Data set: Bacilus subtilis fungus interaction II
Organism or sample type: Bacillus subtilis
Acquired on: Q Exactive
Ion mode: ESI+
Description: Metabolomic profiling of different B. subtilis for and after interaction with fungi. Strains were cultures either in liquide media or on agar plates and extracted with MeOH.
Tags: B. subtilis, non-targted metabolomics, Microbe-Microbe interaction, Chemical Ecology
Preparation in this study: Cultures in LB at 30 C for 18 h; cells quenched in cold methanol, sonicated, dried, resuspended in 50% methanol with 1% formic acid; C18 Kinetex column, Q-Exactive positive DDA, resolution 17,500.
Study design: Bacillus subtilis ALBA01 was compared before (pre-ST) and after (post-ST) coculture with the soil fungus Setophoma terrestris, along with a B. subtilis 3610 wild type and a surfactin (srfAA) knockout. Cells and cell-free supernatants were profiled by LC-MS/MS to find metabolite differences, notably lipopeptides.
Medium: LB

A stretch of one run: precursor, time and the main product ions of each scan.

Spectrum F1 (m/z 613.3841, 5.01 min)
mz[84.0809] = 999
mz[129.1022] = 266
mz[313.2729] = 864
mz[613.3854] = 389

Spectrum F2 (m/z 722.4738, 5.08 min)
mz[76.8823] = 19
mz[124.9376] = 89
mz[155.2004] = 22
mz[167.9796] = 264
mz[185.9904] = 98
mz[226.0216] = 25
mz[301.2103] = 35
mz[401.2069] = 133
mz[415.2239] = 39
mz[423.1895] = 33
mz[437.2066] = 30
mz[466.2309] = 102
mz[583.2953] = 23
mz[722.4730] = 999

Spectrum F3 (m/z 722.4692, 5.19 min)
mz[124.9377] = 134
mz[167.9797] = 301
mz[176.9929] = 20
mz[185.9904] = 90
mz[287.1938] = 22
mz[301.2113] = 53
mz[401.2072] = 164
mz[415.2244] = 49
mz[423.1897] = 74
mz[437.2061] = 48
mz[466.2317] = 104
mz[537.4865] = 24
mz[679.4279] = 20
mz[722.4724] = 999

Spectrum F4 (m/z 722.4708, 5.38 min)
mz[124.9376] = 123
mz[167.9798] = 359
mz[176.9934] = 40
mz[185.9904] = 112
mz[226.0223] = 33
mz[301.2102] = 60
mz[401.2068] = 148
mz[415.2238] = 80
mz[423.1887] = 67
mz[437.2068] = 44
mz[466.2315] = 105
mz[480.2450] = 49
mz[679.4296] = 34
mz[722.4719] = 999

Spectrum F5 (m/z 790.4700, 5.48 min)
mz[124.9376] = 73
mz[167.9798] = 212
mz[185.9897] = 83
mz[301.2113] = 53
mz[401.2065] = 134
mz[415.2223] = 62
mz[423.1888] = 57
mz[466.2293] = 68
mz[523.4725] = 49
mz[722.4717] = 999

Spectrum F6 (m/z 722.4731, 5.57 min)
mz[124.9376] = 131
mz[167.9799] = 328
mz[176.9924] = 39
mz[185.9905] = 90
mz[226.0219] = 29
mz[301.2113] = 53
mz[401.2068] = 140
mz[415.2221] = 62
mz[423.1889] = 76
mz[437.2041] = 31
mz[466.2307] = 88
mz[480.2443] = 31
mz[679.4283] = 35
mz[722.4719] = 999

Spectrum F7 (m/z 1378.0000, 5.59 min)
mz[95.0856] = 55
mz[120.9661] = 561
mz[164.0085] = 739
mz[537.4871] = 179
mz[559.4705] = 278
mz[657.4461] = 163
mz[700.4901] = 999

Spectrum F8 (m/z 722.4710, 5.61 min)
mz[124.9377] = 130
mz[167.9799] = 309
mz[176.9924] = 32
mz[185.9904] = 99
mz[287.1960] = 25
mz[301.2109] = 63
mz[401.2073] = 146
mz[415.2239] = 69
mz[423.1882] = 84
mz[437.2050] = 34
mz[466.2315] = 88
mz[480.2500] = 42
mz[679.4285] = 32
mz[722.4724] = 999

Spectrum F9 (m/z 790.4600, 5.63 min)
mz[167.9800] = 153
mz[401.2067] = 123
mz[722.4722] = 999
mz[790.4651] = 138

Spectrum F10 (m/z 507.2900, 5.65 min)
mz[107.0851] = 56
mz[133.0644] = 50
mz[135.0806] = 83
mz[151.0757] = 89
mz[161.0604] = 94
mz[179.0704] = 251
mz[197.0810] = 769
mz[239.0916] = 72
mz[253.1442] = 71
mz[335.1450] = 43
mz[395.1660] = 43
mz[447.2715] = 165
mz[507.2896] = 999

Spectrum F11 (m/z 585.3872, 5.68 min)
mz[153.0554] = 43
mz[171.0654] = 197
mz[205.1697] = 122
mz[237.1102] = 68
mz[271.1815] = 59
mz[289.1910] = 70
mz[309.1315] = 40
mz[317.1857] = 138
mz[335.1960] = 207
mz[361.2363] = 68
mz[413.2435] = 42
mz[421.2565] = 999
mz[525.3663] = 42
mz[585.3892] = 659

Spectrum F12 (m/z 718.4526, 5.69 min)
mz[81.0701] = 34
mz[195.0031] = 579
mz[196.0080] = 43
mz[242.1534] = 40
mz[374.1589] = 47
mz[486.2831] = 100
mz[524.4802] = 48
mz[546.3040] = 99
mz[546.4538] = 34
mz[598.4012] = 34
mz[658.4268] = 156
mz[669.8386] = 29
mz[671.8218] = 26
mz[718.4510] = 999

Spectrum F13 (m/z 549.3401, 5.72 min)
mz[163.1959] = 18
mz[179.0703] = 23
mz[213.9566] = 26
mz[225.0764] = 38
mz[265.0688] = 30
mz[377.1946] = 158
mz[419.2018] = 22
mz[437.2118] = 124
mz[489.3190] = 306
mz[549.3399] = 999

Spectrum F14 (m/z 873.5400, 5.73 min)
mz[89.0600] = 266
mz[133.0858] = 189
mz[309.2784] = 999
mz[310.2817] = 743

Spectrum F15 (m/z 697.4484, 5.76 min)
mz[89.0598] = 191
mz[133.0859] = 130
mz[309.2785] = 883
mz[310.2820] = 999
mz[697.4501] = 545

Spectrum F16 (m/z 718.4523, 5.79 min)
mz[195.0033] = 374
mz[242.1546] = 110
mz[243.1376] = 29
mz[270.1490] = 51
mz[288.1600] = 106
mz[316.1555] = 39
mz[334.1661] = 59
mz[352.1752] = 35
mz[486.2803] = 30
mz[598.4008] = 30
mz[602.3620] = 36
mz[658.4306] = 180
mz[688.8057] = 29
mz[718.4516] = 999

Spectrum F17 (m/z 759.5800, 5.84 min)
mz[194.7807] = 10
mz[195.0041] = 27
mz[388.3592] = 12
mz[399.8586] = 11
mz[423.2021] = 48
mz[517.3154] = 16
mz[535.3250] = 110
mz[604.4458] = 12
mz[631.6169] = 13
mz[647.4515] = 222
mz[710.5151] = 13
mz[759.5775] = 999

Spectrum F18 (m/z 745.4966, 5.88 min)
mz[195.0030] = 999
mz[249.1608] = 48
mz[295.1636] = 55
mz[428.7308] = 55
mz[551.5037] = 47
mz[663.4940] = 46
mz[685.4796] = 235
mz[745.4908] = 711

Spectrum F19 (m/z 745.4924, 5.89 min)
mz[94.0796] = 42
mz[112.9035] = 42
mz[147.1659] = 55
mz[152.1450] = 40
mz[168.1359] = 44
mz[195.0032] = 999
mz[277.1534] = 191
mz[379.2209] = 55
mz[480.8250] = 44
mz[675.0870] = 54
mz[685.4713] = 246
mz[734.6415] = 51
mz[745.4905] = 724

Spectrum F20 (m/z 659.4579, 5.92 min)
mz[139.1231] = 67
mz[223.1446] = 225
mz[269.1497] = 363
mz[292.1559] = 41
mz[335.2707] = 46
mz[353.2074] = 185
mz[357.2541] = 44
mz[381.2749] = 104
mz[443.3242] = 99
mz[465.3339] = 131
mz[487.3177] = 94
mz[577.4568] = 135
mz[599.4402] = 545
mz[659.4569] = 999

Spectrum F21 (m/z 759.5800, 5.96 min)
mz[195.0038] = 130
mz[423.2011] = 22
mz[535.3249] = 31
mz[647.4520] = 159
mz[683.3058] = 26
mz[759.5792] = 999

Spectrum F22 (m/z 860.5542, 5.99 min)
mz[203.0884] = 53
mz[209.9568] = 57
mz[268.1698] = 186
mz[286.1815] = 84
mz[296.1635] = 106
mz[314.1750] = 370
mz[332.1861] = 61
mz[360.1840] = 80
mz[378.1920] = 102
mz[609.8796] = 68
mz[635.1383] = 53
mz[688.4114] = 61
mz[800.5284] = 88
mz[860.5490] = 999

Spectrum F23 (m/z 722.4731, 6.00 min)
mz[124.9375] = 166
mz[167.9800] = 422
mz[176.9923] = 31
mz[185.9903] = 99
mz[287.1955] = 32
mz[301.2108] = 39
mz[401.2049] = 207
mz[415.2201] = 123
mz[423.1888] = 144
mz[437.2037] = 42
mz[466.2321] = 102
mz[480.2455] = 33
mz[679.4355] = 44
mz[722.4721] = 999

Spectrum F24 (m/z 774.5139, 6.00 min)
mz[242.1543] = 81
mz[260.1642] = 143
mz[261.1488] = 41
mz[270.1488] = 144
mz[288.1598] = 166
mz[306.1696] = 70
mz[316.1547] = 68
mz[334.1641] = 122
mz[430.2202] = 45
mz[542.3437] = 48
mz[602.3656] = 67
mz[654.4708] = 58
mz[714.4933] = 146
mz[774.5126] = 999

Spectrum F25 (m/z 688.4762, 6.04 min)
mz[207.1381] = 29
mz[216.1389] = 38
mz[234.1496] = 56
mz[244.1341] = 80
mz[249.1095] = 37
mz[262.1442] = 39
mz[290.1380] = 56
mz[308.1486] = 87
mz[404.2064] = 54
mz[516.3302] = 100
mz[572.3937] = 39
mz[576.3550] = 72
mz[628.4554] = 159
mz[688.4767] = 999

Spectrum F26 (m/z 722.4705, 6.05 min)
mz[124.9377] = 86
mz[167.9802] = 280
mz[176.9923] = 16
mz[185.9906] = 58
mz[278.7579] = 17
mz[301.2116] = 28
mz[401.2058] = 109
mz[415.2250] = 55
mz[423.1884] = 59
mz[437.2021] = 19
mz[466.2334] = 68
mz[524.8569] = 16
mz[679.4294] = 18
mz[722.4722] = 999

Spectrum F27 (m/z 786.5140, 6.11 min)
mz[227.1440] = 40
mz[254.1538] = 172
mz[272.1647] = 84
mz[282.1484] = 174
mz[300.1583] = 240
mz[318.1701] = 84
mz[328.1535] = 45
mz[346.1659] = 131
mz[364.1756] = 42
mz[442.2215] = 47
mz[554.3451] = 51
mz[614.3696] = 37
mz[726.4894] = 90
mz[786.5135] = 999

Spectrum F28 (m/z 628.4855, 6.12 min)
mz[161.0598] = 91
mz[179.0704] = 86
mz[189.0562] = 55
mz[207.0654] = 217
mz[225.0760] = 999
mz[276.1600] = 40
mz[281.1382] = 176
mz[299.1481] = 144
mz[322.1654] = 315
mz[411.2758] = 69
mz[434.2930] = 82

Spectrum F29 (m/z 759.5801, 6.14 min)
mz[195.0040] = 120
mz[203.1313] = 21
mz[325.7762] = 23
mz[535.3213] = 26
mz[647.4483] = 189
mz[759.5762] = 999

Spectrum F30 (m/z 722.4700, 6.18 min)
mz[124.9377] = 131
mz[167.9798] = 285
mz[176.9920] = 33
mz[185.9908] = 99
mz[301.2125] = 30
mz[383.1884] = 25
mz[394.1698] = 23
mz[401.2067] = 104
mz[415.2233] = 23
mz[423.1890] = 41
mz[437.2056] = 29
mz[466.2322] = 87
mz[665.5077] = 23
mz[722.4714] = 999

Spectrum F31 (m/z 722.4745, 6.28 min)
mz[82.9017] = 28
mz[124.9377] = 40
mz[167.9799] = 326
mz[185.9906] = 57
mz[221.0795] = 28
mz[262.2099] = 26
mz[301.2113] = 45
mz[401.2059] = 215
mz[415.2217] = 102
mz[423.1873] = 46
mz[466.2317] = 108
mz[546.4178] = 28
mz[722.4745] = 999

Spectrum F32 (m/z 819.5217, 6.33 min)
mz[91.9259] = 57
mz[147.0585] = 47
mz[213.0913] = 95
mz[218.1798] = 44
mz[231.1011] = 72
mz[241.0869] = 94
mz[259.0978] = 363
mz[277.1068] = 80
mz[287.0923] = 151
mz[305.1018] = 182
mz[323.1117] = 377
mz[507.2484] = 46
mz[759.5090] = 87
mz[819.5191] = 999

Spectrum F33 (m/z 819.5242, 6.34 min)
mz[217.0810] = 45
mz[230.7797] = 46
mz[231.1024] = 60
mz[241.0848] = 54
mz[259.0959] = 176
mz[277.1057] = 70
mz[287.0912] = 68
mz[305.1031] = 65
mz[308.2662] = 50
mz[323.1119] = 98
mz[485.7853] = 45
mz[645.3022] = 51
mz[686.6999] = 59
mz[819.5244] = 999

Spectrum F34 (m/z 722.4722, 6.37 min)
mz[96.0898] = 32
mz[124.9376] = 160
mz[167.9800] = 442
mz[176.9929] = 33
mz[185.9905] = 168
mz[219.1330] = 33
mz[301.2119] = 39
mz[388.2487] = 36
mz[401.2062] = 192
mz[415.2224] = 117
mz[423.1895] = 70
mz[466.2326] = 154
mz[706.9052] = 41
mz[722.4722] = 999

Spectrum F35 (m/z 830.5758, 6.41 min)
mz[260.1641] = 66
mz[270.1499] = 44
mz[288.1589] = 125
mz[306.1719] = 52
mz[316.1499] = 44
mz[334.1653] = 160
mz[598.4061] = 38
mz[658.4304] = 56
mz[694.9113] = 38
mz[770.5529] = 153
mz[830.5766] = 999

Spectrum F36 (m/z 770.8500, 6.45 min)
mz[90.9768] = 511
mz[158.9641] = 549
mz[226.9518] = 999
mz[226.9738] = 47
mz[294.9381] = 42
mz[362.9271] = 175
mz[430.9144] = 64

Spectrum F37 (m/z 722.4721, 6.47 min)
mz[101.9452] = 25
mz[124.9378] = 104
mz[167.9797] = 337
mz[185.9900] = 93
mz[228.2670] = 24
mz[301.2106] = 48
mz[372.3358] = 26
mz[401.2069] = 131
mz[415.2274] = 50
mz[423.1866] = 97
mz[466.2298] = 43
mz[480.2486] = 30
mz[599.8964] = 26
mz[722.4717] = 999

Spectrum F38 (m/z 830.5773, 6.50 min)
mz[242.1542] = 105
mz[270.1502] = 63
mz[288.1588] = 112
mz[298.1423] = 35
mz[306.1691] = 48
mz[310.1434] = 33
mz[316.1561] = 45
mz[334.1648] = 108
mz[352.1797] = 38
mz[486.2845] = 66
mz[598.4073] = 42
mz[658.4332] = 40
mz[770.5471] = 150
mz[830.5773] = 999

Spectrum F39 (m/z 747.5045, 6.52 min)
mz[161.0964] = 68
mz[177.0914] = 55
mz[187.0750] = 77
mz[189.0909] = 97
mz[205.0862] = 377
mz[223.0964] = 83
mz[233.0817] = 134
mz[251.0915] = 463
mz[269.1022] = 172
mz[463.2313] = 41
mz[575.3547] = 76
mz[635.3773] = 40
mz[687.4794] = 92
mz[747.5027] = 999

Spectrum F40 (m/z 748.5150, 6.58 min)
mz[159.0811] = 30
mz[187.0758] = 71
mz[188.0793] = 74
mz[205.0863] = 131
mz[206.0896] = 40
mz[223.0954] = 28
mz[233.0819] = 105
mz[234.0841] = 36
mz[251.0912] = 97
mz[252.0953] = 34
mz[269.1019] = 216
mz[270.1050] = 88
mz[688.5100] = 148
mz[748.5131] = 999

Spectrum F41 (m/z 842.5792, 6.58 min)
mz[254.1539] = 184
mz[255.1371] = 45
mz[272.1653] = 74
mz[273.1483] = 82
mz[282.1490] = 80
mz[300.1599] = 157
mz[318.1708] = 169
mz[346.1671] = 261
mz[382.9569] = 41
mz[541.5050] = 45
mz[625.0917] = 39
mz[670.4276] = 74
mz[782.5560] = 159
mz[842.5780] = 999

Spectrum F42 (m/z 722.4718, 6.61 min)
mz[124.9378] = 199
mz[167.9796] = 437
mz[182.1278] = 34
mz[185.9909] = 63
mz[234.2959] = 36
mz[301.2104] = 34
mz[344.7070] = 37
mz[401.2068] = 77
mz[722.4722] = 999

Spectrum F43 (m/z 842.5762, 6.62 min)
mz[227.1438] = 29
mz[254.1535] = 108
mz[272.1646] = 101
mz[273.1494] = 30
mz[282.1491] = 108
mz[300.1588] = 170
mz[318.1691] = 88
mz[328.1552] = 93
mz[346.1674] = 167
mz[364.1768] = 47
mz[670.4272] = 42
mz[782.5507] = 107
mz[786.0896] = 28
mz[842.5781] = 999

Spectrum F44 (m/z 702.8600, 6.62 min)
mz[90.9766] = 368
mz[158.9642] = 514
mz[226.9520] = 999
mz[362.9281] = 149

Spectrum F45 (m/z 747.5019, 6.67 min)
mz[151.0756] = 74
mz[189.0909] = 83
mz[205.0863] = 310
mz[233.0810] = 204
mz[251.0917] = 999
mz[269.1004] = 138
mz[687.4803] = 124
mz[747.5011] = 921

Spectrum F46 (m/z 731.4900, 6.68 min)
mz[95.0856] = 41
mz[163.1123] = 244
mz[195.0031] = 999
mz[537.4885] = 127

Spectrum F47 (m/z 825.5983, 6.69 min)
mz[95.9487] = 51
mz[108.1272] = 60
mz[170.9413] = 56
mz[174.9884] = 64
mz[212.7673] = 54
mz[303.2054] = 379
mz[317.1870] = 114
mz[317.2220] = 214
mz[343.2065] = 64
mz[345.2175] = 901
mz[388.2466] = 999
mz[389.2081] = 104
mz[477.3199] = 137
mz[825.6046] = 681

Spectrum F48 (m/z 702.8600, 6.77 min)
mz[90.9768] = 400
mz[158.9644] = 526
mz[164.0092] = 58
mz[226.9519] = 999
mz[362.9256] = 188

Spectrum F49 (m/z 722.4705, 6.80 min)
mz[124.9378] = 49
mz[167.9799] = 376
mz[176.9923] = 33
mz[185.9902] = 105
mz[205.1838] = 27
mz[301.2090] = 43
mz[401.2065] = 184
mz[415.2237] = 46
mz[423.1898] = 100
mz[437.2026] = 28
mz[466.2296] = 60
mz[713.8276] = 28
mz[722.4708] = 999

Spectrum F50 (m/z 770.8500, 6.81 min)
mz[90.9767] = 329
mz[158.9643] = 544
mz[226.9518] = 999
mz[362.9284] = 165
mz[430.9145] = 43

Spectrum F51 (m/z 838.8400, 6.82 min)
mz[90.9765] = 301
mz[158.9644] = 597
mz[226.9516] = 999
mz[362.9252] = 241
mz[430.9125] = 236

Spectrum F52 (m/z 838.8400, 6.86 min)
mz[90.9767] = 319
mz[158.9643] = 482
mz[226.9517] = 999
mz[362.9248] = 244
mz[430.9133] = 163

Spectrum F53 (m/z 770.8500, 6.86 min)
mz[90.9767] = 243
mz[158.9645] = 464
mz[226.9521] = 999
mz[362.9273] = 254
mz[430.9149] = 102

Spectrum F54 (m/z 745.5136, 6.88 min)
mz[95.0855] = 42
mz[195.0031] = 999
mz[551.5044] = 131
mz[745.5211] = 591

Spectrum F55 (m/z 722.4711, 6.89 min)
mz[124.9375] = 139
mz[167.9799] = 372
mz[185.9899] = 113
mz[221.8786] = 31
mz[301.2113] = 48
mz[326.3045] = 27
mz[390.9305] = 27
mz[401.2074] = 171
mz[415.2252] = 45
mz[423.1876] = 152
mz[466.2294] = 104
mz[523.8569] = 27
mz[651.2272] = 35
mz[722.4722] = 999

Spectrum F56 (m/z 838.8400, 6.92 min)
mz[90.9767] = 254
mz[158.9643] = 449
mz[226.9296] = 41
mz[226.9518] = 999
mz[362.9271] = 185
mz[430.9145] = 119

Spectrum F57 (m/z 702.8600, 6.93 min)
mz[90.9768] = 327
mz[158.9642] = 490
mz[226.9519] = 999
mz[362.9267] = 140
mz[430.9144] = 63

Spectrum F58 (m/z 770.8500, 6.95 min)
mz[90.9766] = 258
mz[158.9643] = 360
mz[226.9519] = 999
mz[362.9268] = 250
mz[430.9148] = 111

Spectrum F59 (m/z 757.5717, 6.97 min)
mz[115.0446] = 33
mz[249.8804] = 34
mz[320.1111] = 48
mz[324.0080] = 32
mz[347.7412] = 33
mz[376.2518] = 36
mz[431.2536] = 176
mz[432.2351] = 51
mz[515.3821] = 173
mz[559.5556] = 39
mz[645.4470] = 60
mz[757.5718] = 999

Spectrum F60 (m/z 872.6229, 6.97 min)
mz[87.8919] = 43
mz[90.9768] = 45
mz[149.0487] = 42
mz[225.0736] = 42
mz[226.9510] = 63
mz[309.9820] = 44
mz[311.1914] = 45
mz[362.1616] = 55
mz[598.8901] = 49
mz[700.4813] = 58
mz[736.4906] = 182
mz[760.5035] = 66
mz[812.6057] = 150
mz[872.6230] = 999

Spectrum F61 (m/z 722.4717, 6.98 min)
mz[85.0097] = 18
mz[97.0065] = 18
mz[97.9688] = 16
mz[124.9381] = 102
mz[167.9800] = 241
mz[185.9899] = 42
mz[301.2115] = 42
mz[373.2983] = 20
mz[401.2054] = 62
mz[415.2225] = 25
mz[423.1879] = 32
mz[466.2298] = 72
mz[722.4719] = 999

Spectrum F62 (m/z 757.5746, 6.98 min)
mz[112.9780] = 26
mz[120.0855] = 27
mz[226.1688] = 34
mz[265.2451] = 31
mz[319.1248] = 36
mz[431.2527] = 118
mz[432.2365] = 71
mz[515.3833] = 179
mz[757.5726] = 999

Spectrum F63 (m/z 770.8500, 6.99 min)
mz[90.9767] = 294
mz[158.9642] = 504
mz[226.9518] = 999
mz[362.9268] = 228
mz[430.9127] = 97

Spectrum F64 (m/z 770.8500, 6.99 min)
mz[90.9767] = 299
mz[158.9641] = 509
mz[226.9520] = 999
mz[362.9267] = 235
mz[430.9136] = 115

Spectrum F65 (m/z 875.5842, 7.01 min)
mz[155.0821] = 59
mz[213.0929] = 82
mz[215.8144] = 61
mz[231.1022] = 122
mz[259.0967] = 557
mz[277.1066] = 84
mz[287.0906] = 138
mz[305.1016] = 397
mz[323.1129] = 315
mz[412.4777] = 69
mz[635.9151] = 60
mz[711.8446] = 73
mz[815.5688] = 113
mz[875.5869] = 999

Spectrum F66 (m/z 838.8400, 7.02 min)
mz[90.9768] = 219
mz[158.9643] = 293
mz[226.9519] = 999
mz[362.9265] = 221
mz[430.9148] = 180

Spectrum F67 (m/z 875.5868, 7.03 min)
mz[103.1351] = 60
mz[213.0912] = 269
mz[231.1024] = 228
mz[241.0864] = 110
mz[259.0973] = 542
mz[277.1063] = 97
mz[287.0912] = 287
mz[305.1022] = 98
mz[323.1133] = 240
mz[431.6876] = 67
mz[576.9645] = 64
mz[651.0009] = 72
mz[815.5658] = 123
mz[875.5891] = 999

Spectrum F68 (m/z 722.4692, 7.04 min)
mz[124.9378] = 118
mz[128.8560] = 25
mz[161.8693] = 26
mz[167.9798] = 325
mz[185.9910] = 110
mz[264.2987] = 25
mz[301.2113] = 29
mz[401.2073] = 44
mz[415.2228] = 27
mz[437.2043] = 38
mz[466.2338] = 55
mz[480.2449] = 37
mz[650.4124] = 26
mz[722.4709] = 999

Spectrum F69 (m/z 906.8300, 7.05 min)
mz[90.9767] = 304
mz[158.9642] = 469
mz[226.9518] = 999
mz[362.9270] = 280
mz[430.9158] = 249

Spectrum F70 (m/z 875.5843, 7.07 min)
mz[185.0968] = 82
mz[198.9749] = 112
mz[213.0922] = 359
mz[215.1073] = 82
mz[231.1019] = 243
mz[241.0863] = 275
mz[259.0968] = 574
mz[277.1069] = 269
mz[287.0912] = 359
mz[305.1001] = 294
mz[323.1120] = 509
mz[739.4495] = 77
mz[815.5671] = 93
mz[875.5883] = 999

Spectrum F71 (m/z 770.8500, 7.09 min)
mz[90.9766] = 272
mz[158.9642] = 519
mz[226.9518] = 999
mz[362.9265] = 270
mz[430.9144] = 132

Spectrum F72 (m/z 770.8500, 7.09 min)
mz[90.9767] = 417
mz[158.9643] = 533
mz[226.9519] = 999
mz[362.9265] = 160
mz[430.9151] = 75

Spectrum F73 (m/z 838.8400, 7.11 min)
mz[90.9767] = 264
mz[158.9642] = 494
mz[226.9518] = 999
mz[362.9267] = 285
mz[430.9143] = 176

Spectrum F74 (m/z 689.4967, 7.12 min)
mz[115.8389] = 14
mz[348.1802] = 15
mz[415.4526] = 17
mz[465.2477] = 114
mz[577.3737] = 180
mz[578.4333] = 17
mz[689.4977] = 999

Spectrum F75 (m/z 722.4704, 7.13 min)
mz[124.9378] = 117
mz[167.9799] = 313
mz[176.8230] = 22
mz[176.9931] = 27
mz[185.9909] = 78
mz[301.2104] = 41
mz[375.0761] = 21
mz[401.2076] = 137
mz[415.2235] = 97
mz[423.1888] = 37
mz[466.2310] = 118
mz[640.2266] = 24
mz[679.4237] = 27
mz[722.4724] = 999

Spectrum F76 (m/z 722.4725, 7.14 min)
mz[99.9813] = 20
mz[124.9380] = 149
mz[142.9480] = 20
mz[167.9799] = 364
mz[176.9929] = 32
mz[185.9910] = 100
mz[301.2106] = 46
mz[401.2047] = 149
mz[415.2227] = 101
mz[423.1892] = 74
mz[437.2042] = 32
mz[466.2318] = 77
mz[480.2456] = 27
mz[722.4717] = 999

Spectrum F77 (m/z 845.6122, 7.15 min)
mz[189.0914] = 115
mz[205.0869] = 28
mz[207.1022] = 62
mz[233.0806] = 41
mz[235.0978] = 62
mz[251.0899] = 49
mz[279.0867] = 134
mz[297.0964] = 50
mz[454.1314] = 31
mz[561.3395] = 49
mz[673.4601] = 44
mz[733.4897] = 42
mz[785.5872] = 122
mz[845.6125] = 999

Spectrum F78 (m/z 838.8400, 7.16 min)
mz[90.9766] = 278
mz[158.9643] = 530
mz[226.9519] = 999
mz[362.9268] = 247
mz[430.9144] = 171

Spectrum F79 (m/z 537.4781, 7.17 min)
mz[81.0701] = 221
mz[83.0857] = 147
mz[85.1013] = 97
mz[95.0857] = 260
mz[97.1015] = 105
mz[109.1012] = 140
mz[111.1169] = 44
mz[123.1168] = 93
mz[281.2950] = 295
mz[282.2788] = 999
mz[299.3058] = 237
mz[537.4857] = 945

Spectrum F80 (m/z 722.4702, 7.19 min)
mz[124.9376] = 133
mz[167.9799] = 436
mz[185.9904] = 140
mz[226.0210] = 33
mz[287.1947] = 34
mz[301.2127] = 49
mz[401.2074] = 187
mz[403.3089] = 32
mz[415.2233] = 97
mz[423.1885] = 108
mz[437.2065] = 52
mz[466.2306] = 133
mz[557.5441] = 33
mz[722.4708] = 999

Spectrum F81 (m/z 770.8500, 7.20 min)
mz[90.9768] = 337
mz[158.9643] = 505
mz[226.9519] = 999
mz[362.9276] = 233
mz[430.9138] = 142

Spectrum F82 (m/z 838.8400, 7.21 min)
mz[90.9767] = 373
mz[158.9643] = 531
mz[226.9518] = 999
mz[362.9269] = 223
mz[430.9158] = 186

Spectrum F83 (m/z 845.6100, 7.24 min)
mz[110.9407] = 33
mz[189.0908] = 44
mz[207.1016] = 62
mz[233.0807] = 81
mz[254.9467] = 43
mz[261.0767] = 76
mz[279.0851] = 220
mz[297.0979] = 154
mz[501.0661] = 42
mz[533.6360] = 41
mz[673.4579] = 42
mz[845.6151] = 999

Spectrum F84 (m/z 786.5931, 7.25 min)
mz[285.0386] = 25
mz[309.3263] = 31
mz[562.3358] = 38
mz[621.6167] = 36
mz[674.4639] = 196
mz[676.2728] = 30
mz[786.5917] = 999

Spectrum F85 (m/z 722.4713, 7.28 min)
mz[124.9373] = 61
mz[167.9800] = 219
mz[176.9928] = 27
mz[185.9904] = 93
mz[226.0208] = 14
mz[233.2615] = 14
mz[287.1984] = 21
mz[301.2117] = 27
mz[401.2048] = 110
mz[415.2244] = 25
mz[423.1857] = 35
mz[437.2044] = 22
mz[466.2304] = 60
mz[722.4713] = 999

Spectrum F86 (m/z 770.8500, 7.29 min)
mz[90.9767] = 349
mz[158.9643] = 456
mz[226.9517] = 999
mz[362.9272] = 255
mz[430.9133] = 88

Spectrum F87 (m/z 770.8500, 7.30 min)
mz[90.9767] = 459
mz[158.9643] = 756
mz[226.9518] = 999
mz[362.9283] = 166
mz[430.9153] = 79

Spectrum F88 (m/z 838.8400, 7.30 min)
mz[90.9767] = 277
mz[158.9643] = 387
mz[226.9518] = 999
mz[362.9263] = 225
mz[430.9141] = 164

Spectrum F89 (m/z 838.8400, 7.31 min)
mz[90.9767] = 284
mz[158.9643] = 515
mz[226.9519] = 999
mz[362.9273] = 274
mz[430.9142] = 204

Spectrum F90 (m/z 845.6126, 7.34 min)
mz[189.0908] = 87
mz[205.0875] = 65
mz[207.1023] = 86
mz[217.0863] = 82
mz[233.0815] = 213
mz[234.1589] = 56
mz[235.0999] = 76
mz[251.0918] = 87
mz[279.0861] = 343
mz[297.0960] = 205
mz[449.2151] = 64
mz[572.5708] = 55
mz[785.5943] = 72
mz[845.6119] = 999

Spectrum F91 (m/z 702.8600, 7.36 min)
mz[90.9767] = 372
mz[158.9643] = 549
mz[164.0087] = 56
mz[226.9518] = 999
mz[294.9402] = 52
mz[362.9276] = 193
